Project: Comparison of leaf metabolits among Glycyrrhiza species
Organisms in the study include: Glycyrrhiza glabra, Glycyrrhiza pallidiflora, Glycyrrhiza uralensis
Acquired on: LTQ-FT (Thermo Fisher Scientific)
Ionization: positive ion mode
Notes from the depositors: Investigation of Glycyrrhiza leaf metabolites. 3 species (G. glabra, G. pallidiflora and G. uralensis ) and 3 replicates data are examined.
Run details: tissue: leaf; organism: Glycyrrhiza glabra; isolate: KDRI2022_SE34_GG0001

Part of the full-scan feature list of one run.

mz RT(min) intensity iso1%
561.172 20.99 7.2e4 22
591.182 20.99 3.5e4 -
205.099 21.01 3.8e4 -
377.042 21.01 2.9e4 -
235.181 21.08 7.9e4 20
649.297 21.08 7.5e4 48
652.119 21.08 4.9e4 27
379.039 21.08 2.7e4 14
617.109 21.10 4.0e4 -
449.084 21.10 3.2e4 64
592.119 21.13 6.8e4 57
897.163 21.13 4.8e4 42
309.999 21.13 4.3e4 -
493.156 21.16 2.8e4 -
380.032 21.19 5.6e4 -
377.042 21.19 3.4e4 -
379.063 21.19 2.9e4 -
467.174 21.19 2.6e4 16
448.194 21.25 6.6e4 -
883.191 21.25 5.1e4 35
883.159 21.25 3.9e4 48
905.192 21.25 2.9e4 61
789.209 21.28 1.0e5 35
811.192 21.28 3.7e4 25
235.181 21.32 9.4e4 18
235.177 21.32 5.0e4 -
309.998 21.32 4.0e4 -
789.195 21.32 3.0e4 34
308.001 21.35 5.7e4 -
361.111 21.35 3.9e4 -
356.155 21.35 3.2e4 -
379.064 21.38 4.2e4 18
357.082 21.38 2.7e4 -
235.181 21.41 1.0e5 16
308.001 21.41 4.4e4 -
810.400 21.41 3.8e4 -
374.108 21.41 2.8e4 -
452.170 21.47 5.7e4 -
308.001 21.49 4.7e4 -
737.161 21.52 5.0e4 41
